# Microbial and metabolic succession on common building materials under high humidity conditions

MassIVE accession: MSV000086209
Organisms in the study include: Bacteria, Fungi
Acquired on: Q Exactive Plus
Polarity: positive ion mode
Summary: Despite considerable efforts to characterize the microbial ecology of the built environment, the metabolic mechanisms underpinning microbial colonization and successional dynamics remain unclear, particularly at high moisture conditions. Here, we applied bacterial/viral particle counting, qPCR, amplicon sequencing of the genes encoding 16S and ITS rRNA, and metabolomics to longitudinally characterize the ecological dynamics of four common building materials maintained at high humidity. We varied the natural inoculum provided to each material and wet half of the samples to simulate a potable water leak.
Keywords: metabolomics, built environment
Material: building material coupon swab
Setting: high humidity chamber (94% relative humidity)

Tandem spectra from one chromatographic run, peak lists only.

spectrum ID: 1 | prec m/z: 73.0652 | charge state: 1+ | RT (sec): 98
# Product m/z | RelativeIntensity
73.0653 | 100
55.0549 | 24
56.0501 | 17
57.9736 | 15
68.2590 | 15
58.5619 | 14
53.9754 | 13
55.9383 | 13
END

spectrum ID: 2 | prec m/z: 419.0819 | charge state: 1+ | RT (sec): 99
# Product m/z | RelativeIntensity
255.0152 | 100
419.0837 | 42
267.0380 | 35
237.0048 | 30
199.9759 | 28
239.0429 | 27
221.0325 | 25
132.9579 | 24
373.1008 | 22
173.9609 | 16
169.9658 | 13
104.1071 | 11
254.0074 | 10
188.9838 | 10
322.0324 | 9
158.9737 | 8
174.9685 | 7
157.9664 | 7
311.0414 | 6
297.0260 | 5
118.0863 | 5
268.0204 | 4
END

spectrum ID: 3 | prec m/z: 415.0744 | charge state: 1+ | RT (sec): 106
# Product m/z | RelativeIntensity
239.0433 | 100
221.0324 | 90
307.0324 | 40
325.0437 | 21
281.0544 | 12
228.0222 | 4
239.0662 | 4
191.0041 | 4
255.0164 | 4
257.0541 | 4
219.0467 | 4
240.0453 | 4
327.3654 | 3
104.1073 | 3
292.0240 | 3
85.0289 | 3
222.0354 | 3
118.0865 | 3
69.0337 | 3
161.0121 | 3
152.9756 | 2
50.9375 | 2
END

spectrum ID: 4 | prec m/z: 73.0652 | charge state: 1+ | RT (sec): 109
# Product m/z | RelativeIntensity
73.0652 | 100
55.0549 | 16
56.0500 | 14
71.2436 | 9
53.3501 | 7
55.0309 | 7
53.7061 | 6
END

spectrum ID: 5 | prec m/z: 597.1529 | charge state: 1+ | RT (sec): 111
# Product m/z | RelativeIntensity
325.0424 | 100
239.0430 | 73
221.0330 | 51
281.0538 | 39
307.0330 | 35
343.0542 | 8
293.9988 | 4
311.0594 | 3
225.0549 | 3
313.0042 | 3
294.9952 | 2
225.0043 | 2
132.9240 | 2
140.1505 | 2
59.8881 | 2
END

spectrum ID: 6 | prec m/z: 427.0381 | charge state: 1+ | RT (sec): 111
# Product m/z | RelativeIntensity
158.9962 | 100
202.9859 | 46
220.9966 | 31
251.0061 | 28
177.0066 | 21
232.9960 | 20
98.9757 | 20
293.0169 | 19
184.9756 | 12
116.9860 | 5
243.0183 | 4
269.0185 | 4
182.9963 | 4
201.0073 | 4
219.0172 | 3
279.0364 | 3
222.0674 | 3
200.1797 | 3
END

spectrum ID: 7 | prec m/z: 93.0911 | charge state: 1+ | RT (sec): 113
# Product m/z | RelativeIntensity
56.9655 | 100
91.0544 | 28
75.0266 | 13
77.0387 | 10
END

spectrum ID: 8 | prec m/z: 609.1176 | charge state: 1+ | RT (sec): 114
# Product m/z | RelativeIntensity
325.0422 | 100
239.0428 | 56
221.0324 | 52
281.0529 | 34
307.0325 | 31
138.0546 | 3
343.0544 | 3
326.0454 | 3
239.0658 | 2
307.0647 | 2
261.0287 | 2
97.0285 | 2
355.0695 | 2
240.0468 | 2
END

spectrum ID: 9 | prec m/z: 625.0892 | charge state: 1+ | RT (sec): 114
# Product m/z | RelativeIntensity
323.0043 | 100
341.0150 | 76
255.0152 | 28
340.0078 | 10
324.0080 | 8
237.0068 | 6
297.0265 | 6
97.0288 | 3
138.0550 | 2
342.0179 | 2
281.1113 | 2
257.8291 | 2
585.8710 | 2
204.0871 | 1
245.2272 | 1
92.9084 | 1
89.0744 | 1
END

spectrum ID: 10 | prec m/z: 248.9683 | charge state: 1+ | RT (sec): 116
# Product m/z | RelativeIntensity
161.0956 | 100
118.0776 | 37
114.0911 | 36
138.0551 | 28
132.9583 | 25
200.9478 | 8
160.1244 | 6
241.0817 | 6
135.0813 | 5
218.2048 | 5
172.1781 | 5
141.0079 | 5
242.7373 | 4
98.9758 | 4
93.0809 | 4
90.0255 | 4
63.9002 | 3
END

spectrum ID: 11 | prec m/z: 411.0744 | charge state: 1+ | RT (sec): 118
# Product m/z | RelativeIntensity
199.0207 | 100
217.0317 | 33
155.0311 | 12
187.0096 | 5
200.0249 | 4
205.0185 | 2
END

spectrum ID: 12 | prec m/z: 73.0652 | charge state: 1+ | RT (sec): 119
# Product m/z | RelativeIntensity
73.0654 | 100
55.0548 | 29
56.0501 | 17
60.4041 | 10
END

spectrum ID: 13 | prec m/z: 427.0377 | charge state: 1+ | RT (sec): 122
# Product m/z | RelativeIntensity
158.9959 | 100
202.9855 | 46
220.9961 | 25
232.9961 | 18
98.9755 | 18
293.0164 | 17
177.0062 | 17
251.0065 | 17
182.9965 | 7
184.9758 | 6
170.9961 | 3
300.9861 | 3
275.0067 | 2
269.0192 | 2
219.0176 | 2
116.9860 | 2
318.9979 | 2
159.9982 | 2
90.0247 | 1
146.0272 | 1
87.9027 | 1
115.9215 | 1
END

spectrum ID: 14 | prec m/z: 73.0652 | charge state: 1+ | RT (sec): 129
# Product m/z | RelativeIntensity
73.0653 | 100
55.0548 | 30
63.9550 | 13
56.9654 | 12
56.0500 | 11
54.3913 | 10
END

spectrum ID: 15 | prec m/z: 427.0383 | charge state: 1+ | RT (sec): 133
# Product m/z | RelativeIntensity
158.9959 | 100
202.9854 | 53
251.0067 | 35
220.9967 | 25
293.0166 | 24
177.0065 | 22
232.9945 | 18
98.9755 | 10
144.8696 | 5
224.1093 | 5
182.0994 | 5
51.9314 | 4
END

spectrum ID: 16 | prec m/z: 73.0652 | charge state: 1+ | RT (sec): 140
# Product m/z | RelativeIntensity
73.0653 | 100
55.0548 | 52
56.0501 | 21
52.7652 | 11
56.9338 | 10
END

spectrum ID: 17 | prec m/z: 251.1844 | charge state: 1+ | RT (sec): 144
# Product m/z | RelativeIntensity
149.0229 | 100
59.0498 | 24
120.0572 | 15
98.9843 | 14
150.0267 | 5
163.0746 | 5
101.0599 | 4
191.1806 | 4
218.2189 | 4
88.0764 | 3
END

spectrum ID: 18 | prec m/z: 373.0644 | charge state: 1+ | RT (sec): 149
# Product m/z | RelativeIntensity
98.9843 | 100
127.0153 | 67
201.0519 | 23
73.0473 | 9
285.0101 | 3
91.0574 | 3
323.2707 | 2
72.9210 | 2
269.9772 | 2
277.2830 | 2
107.9778 | 2
END

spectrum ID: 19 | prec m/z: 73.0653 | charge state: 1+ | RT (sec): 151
# Product m/z | RelativeIntensity
73.0653 | 100
55.0549 | 16
56.0502 | 7
57.8598 | 5
64.7225 | 5
END

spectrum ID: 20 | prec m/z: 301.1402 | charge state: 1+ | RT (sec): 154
# Product m/z | RelativeIntensity
226.9392 | 100
170.9131 | 48
188.9244 | 34
244.9494 | 12
272.9830 | 10
214.9894 | 9
216.9558 | 8
243.0222 | 8
257.0105 | 8
250.9388 | 8
182.9736 | 8
128.9283 | 6
152.8355 | 6
END

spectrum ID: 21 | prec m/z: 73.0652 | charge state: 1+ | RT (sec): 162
# Product m/z | RelativeIntensity
73.0653 | 100
55.0548 | 37
56.0501 | 19
56.9655 | 13
69.1099 | 7
59.8187 | 7
51.6055 | 6
END

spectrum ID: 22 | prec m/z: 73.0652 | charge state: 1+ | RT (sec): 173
# Product m/z | RelativeIntensity
73.0653 | 100
55.0549 | 33
56.0501 | 10
56.9656 | 10
54.7132 | 7
68.5883 | 7
63.5797 | 7
57.1280 | 7
60.8647 | 7
END

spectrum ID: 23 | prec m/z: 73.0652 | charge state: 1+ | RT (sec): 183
# Product m/z | RelativeIntensity
73.0653 | 100
55.0549 | 35
56.0502 | 12
61.2668 | 5
END

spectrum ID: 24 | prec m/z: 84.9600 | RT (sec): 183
# Product m/z | RelativeIntensity
56.9654 | 100
84.9602 | 36
67.0170 | 13
67.0546 | 11
END

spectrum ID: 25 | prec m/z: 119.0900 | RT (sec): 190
# Product m/z | RelativeIntensity
91.0546 | 100
78.9976 | 19
102.0132 | 18
97.0077 | 12
72.9375 | 10
90.9481 | 6
56.9429 | 3
92.0578 | 3
60.9871 | 2
79.0542 | 1
END

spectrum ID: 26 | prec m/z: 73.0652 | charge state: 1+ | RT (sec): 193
# Product m/z | RelativeIntensity
73.0653 | 100
55.0549 | 32
56.0502 | 11
56.9656 | 9
54.6774 | 6
65.1932 | 6
57.0862 | 6
END

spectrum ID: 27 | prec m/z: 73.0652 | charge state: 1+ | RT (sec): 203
# Product m/z | RelativeIntensity
73.0653 | 100
55.0548 | 32
56.0500 | 13
56.9654 | 12
69.6829 | 6
54.6080 | 6
59.1900 | 6
END

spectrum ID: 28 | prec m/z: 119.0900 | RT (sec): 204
# Product m/z | RelativeIntensity
91.0544 | 100
78.9973 | 22
102.0129 | 20
97.0077 | 18
72.9374 | 11
90.9479 | 11
56.9427 | 3
56.9652 | 3
92.0577 | 3
59.0497 | 3
57.0704 | 2
79.0547 | 2
60.9868 | 2
99.0037 | 2
66.0652 | 1
END

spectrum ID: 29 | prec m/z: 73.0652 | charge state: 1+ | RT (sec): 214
# Product m/z | RelativeIntensity
73.0653 | 100
55.0549 | 19
56.0501 | 19
56.9655 | 11
58.9511 | 10
66.0674 | 9
57.0340 | 8
68.8538 | 8
53.4188 | 8
57.6062 | 7
51.4302 | 6
END

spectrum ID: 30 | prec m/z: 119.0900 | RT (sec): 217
# Product m/z | RelativeIntensity
91.0546 | 100
102.0133 | 21
78.9976 | 21
97.0079 | 13
72.9378 | 10
90.9482 | 9
92.0580 | 3
60.9873 | 2
100.9992 | 2
56.9655 | 1
84.0700 | 1
56.9430 | 1
END

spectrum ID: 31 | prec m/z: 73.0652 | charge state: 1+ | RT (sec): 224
# Product m/z | RelativeIntensity
73.0652 | 100
55.0549 | 21
56.9654 | 15
56.0500 | 13
57.9562 | 8
52.3447 | 8
68.4137 | 8
52.6877 | 7
61.2201 | 7
END

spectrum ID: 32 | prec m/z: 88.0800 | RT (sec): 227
# Product m/z | RelativeIntensity
56.9654 | 100
70.0655 | 28
72.0449 | 13
65.0727 | 5
END

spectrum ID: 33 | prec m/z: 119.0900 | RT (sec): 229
# Product m/z | RelativeIntensity
91.0544 | 100
102.0130 | 17
78.9974 | 15
97.0077 | 14
72.9375 | 11
90.9479 | 11
92.0577 | 6
56.9654 | 2
60.9870 | 2
56.9429 | 2
80.9929 | 2
73.9389 | 1
74.9532 | 1
73.0288 | 1
68.9101 | 1
55.9979 | 1
END

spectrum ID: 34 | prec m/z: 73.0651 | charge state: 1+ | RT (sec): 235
# Product m/z | RelativeIntensity
73.0653 | 100
55.0549 | 34
56.9654 | 16
56.0501 | 13
62.7000 | 8
59.3723 | 8
50.3658 | 6
END

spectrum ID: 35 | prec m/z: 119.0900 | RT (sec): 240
# Product m/z | RelativeIntensity
91.0545 | 100
102.0129 | 17
72.9376 | 16
78.9975 | 16
90.9479 | 12
97.0080 | 11
92.0579 | 3
60.9871 | 3
56.9428 | 2
57.0704 | 2
79.0546 | 2
113.9367 | 2
110.0875 | 1
59.0414 | 1
END

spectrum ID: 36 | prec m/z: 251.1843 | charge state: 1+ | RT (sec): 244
# Product m/z | RelativeIntensity
149.0230 | 100
59.0498 | 23
120.0568 | 20
232.9271 | 15
214.9173 | 13
186.9225 | 7
98.9843 | 6
84.9598 | 4
101.0597 | 4
177.0537 | 3
163.0746 | 3
236.8700 | 3
158.9274 | 3
79.9111 | 3
147.9456 | 3
115.0563 | 2
75.0029 | 2
END

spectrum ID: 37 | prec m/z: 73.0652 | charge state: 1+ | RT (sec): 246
# Product m/z | RelativeIntensity
73.0653 | 100
55.0548 | 42
56.9653 | 10
60.5635 | 7
66.5947 | 7
58.8585 | 7
64.9936 | 7
59.9707 | 6
END

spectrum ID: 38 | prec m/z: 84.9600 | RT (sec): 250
# Product m/z | RelativeIntensity
56.9655 | 100
84.9601 | 28
67.0548 | 14
67.0171 | 10
63.0325 | 5
END

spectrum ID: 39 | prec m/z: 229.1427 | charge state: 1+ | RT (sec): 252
# Product m/z | RelativeIntensity
113.9638 | 100
229.1409 | 34
148.8176 | 9
72.9375 | 9
225.0021 | 8
111.0437 | 8
130.9665 | 8
95.0856 | 8
211.9310 | 7
66.9783 | 7
105.0333 | 7
123.0802 | 7
106.0686 | 7
209.7557 | 7
79.0555 | 5
END

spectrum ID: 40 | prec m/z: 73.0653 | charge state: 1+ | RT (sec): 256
# Product m/z | RelativeIntensity
73.0653 | 100
55.0549 | 17
56.9653 | 14
56.0501 | 11
57.0342 | 9
68.7716 | 8
54.0487 | 7
68.2685 | 6
52.6872 | 6
56.3986 | 6
60.2677 | 6
END

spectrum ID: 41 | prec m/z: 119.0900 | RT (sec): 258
# Product m/z | RelativeIntensity
91.0545 | 100
78.9974 | 21
72.9375 | 18
102.0130 | 17
90.9480 | 14
97.0075 | 13
60.9871 | 4
56.9428 | 4
70.9333 | 1
51.0745 | 1
END

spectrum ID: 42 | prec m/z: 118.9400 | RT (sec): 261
# Product m/z | RelativeIntensity
91.0545 | 100
78.9973 | 11
102.0131 | 11
97.0079 | 7
72.9376 | 7
58.0658 | 5
90.9483 | 4
100.1123 | 3
72.9224 | 2
END

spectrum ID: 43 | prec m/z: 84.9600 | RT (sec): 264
# Product m/z | RelativeIntensity
56.9655 | 100
84.9602 | 14
67.0547 | 12
57.0341 | 7
67.0169 | 6
END

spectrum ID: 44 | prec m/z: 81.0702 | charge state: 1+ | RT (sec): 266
# Product m/z | RelativeIntensity
81.0703 | 100
79.0546 | 69
END

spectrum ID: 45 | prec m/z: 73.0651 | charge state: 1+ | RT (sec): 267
# Product m/z | RelativeIntensity
73.0653 | 100
60.1153 | 23
60.3859 | 19
61.7358 | 17
51.3873 | 17
END

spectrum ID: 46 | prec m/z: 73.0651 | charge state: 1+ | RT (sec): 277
# Product m/z | RelativeIntensity
73.0653 | 100
55.0549 | 29
56.9654 | 17
56.0501 | 17
64.0798 | 10
60.2637 | 9
58.0748 | 9
58.6644 | 9
53.0566 | 8
END

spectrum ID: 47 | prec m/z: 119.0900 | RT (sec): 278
# Product m/z | RelativeIntensity
91.0545 | 100
102.0131 | 17
78.9975 | 14
97.0078 | 10
90.9480 | 8
72.9376 | 8
92.0579 | 2
56.9654 | 2
57.0705 | 2
56.9428 | 2
60.9869 | 1
74.9624 | 1
END

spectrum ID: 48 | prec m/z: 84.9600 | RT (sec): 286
# Product m/z | RelativeIntensity
56.9654 | 100
84.9599 | 17
67.0546 | 15
67.0170 | 10
56.0453 | 6
END

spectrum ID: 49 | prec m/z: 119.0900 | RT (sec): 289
# Product m/z | RelativeIntensity
91.0545 | 100
102.0129 | 18
78.9975 | 14
72.9377 | 14
97.0079 | 10
90.9480 | 9
57.0705 | 3
72.9186 | 2
114.0747 | 2
56.9654 | 2
67.9122 | 2
END

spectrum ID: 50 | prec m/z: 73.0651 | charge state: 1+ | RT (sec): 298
# Product m/z | RelativeIntensity
73.0653 | 100
55.0549 | 49
56.0502 | 18
56.9655 | 11
64.5656 | 10
END

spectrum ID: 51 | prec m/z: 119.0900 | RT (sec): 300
# Product m/z | RelativeIntensity
91.0545 | 100
102.0130 | 19
78.9973 | 18
97.0079 | 14
72.9375 | 9
90.9479 | 8
92.0578 | 3
56.9427 | 3
60.9872 | 2
79.0548 | 2
56.9654 | 2
END

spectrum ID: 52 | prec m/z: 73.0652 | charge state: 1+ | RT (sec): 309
# Product m/z | RelativeIntensity
73.0653 | 100
55.0548 | 39
56.9654 | 29
56.0501 | 9
60.2635 | 7
70.0418 | 6
51.8583 | 6
51.4565 | 5
50.7926 | 5
END

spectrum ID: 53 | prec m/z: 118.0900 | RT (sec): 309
# Product m/z | RelativeIntensity
118.0862 | 100
91.0545 | 32
58.0658 | 6
72.9376 | 3
100.1124 | 2
END

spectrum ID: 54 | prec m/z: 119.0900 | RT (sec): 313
# Product m/z | RelativeIntensity
91.0544 | 100
78.9973 | 14
102.0130 | 13
72.9375 | 11
97.0076 | 10
90.9479 | 8
92.0577 | 3
60.9869 | 2
56.9428 | 1
66.0772 | 1
79.0546 | 1
END

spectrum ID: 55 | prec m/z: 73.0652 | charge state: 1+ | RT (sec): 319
# Product m/z | RelativeIntensity
73.0654 | 100
55.0549 | 20
56.9655 | 11
51.9022 | 6
END

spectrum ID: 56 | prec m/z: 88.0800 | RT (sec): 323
# Product m/z | RelativeIntensity
56.9655 | 100
70.0656 | 52
72.0448 | 15
84.0165 | 8
END

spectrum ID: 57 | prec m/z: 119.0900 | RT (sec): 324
# Product m/z | RelativeIntensity
91.0545 | 100
102.0130 | 19
78.9973 | 17
97.0077 | 10
72.9375 | 10
90.9479 | 7
92.0577 | 4
60.9872 | 3
56.9653 | 3
66.0875 | 1
END

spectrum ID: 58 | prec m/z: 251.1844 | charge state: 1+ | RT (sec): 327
# Product m/z | RelativeIntensity
149.0228 | 100
59.0497 | 30
214.9172 | 25
120.0571 | 17
232.9273 | 10
98.9844 | 8
177.0543 | 6
204.9329 | 6
162.1010 | 5
84.9601 | 5
162.8491 | 5
150.0276 | 5
END

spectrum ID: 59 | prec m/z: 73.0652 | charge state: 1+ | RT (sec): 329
# Product m/z | RelativeIntensity
73.0652 | 100
55.0548 | 46
56.9655 | 19
56.0500 | 17
59.7253 | 8
55.2625 | 7
57.0339 | 7
53.8209 | 6
END

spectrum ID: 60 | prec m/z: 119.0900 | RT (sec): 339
# Product m/z | RelativeIntensity
91.0545 | 100
102.0131 | 19
78.9975 | 16
97.0077 | 13
72.9377 | 9
90.9480 | 9
92.0576 | 5
60.9870 | 3
56.9428 | 2
79.0548 | 2
73.9169 | 1
57.0703 | 1
53.9445 | 1
END
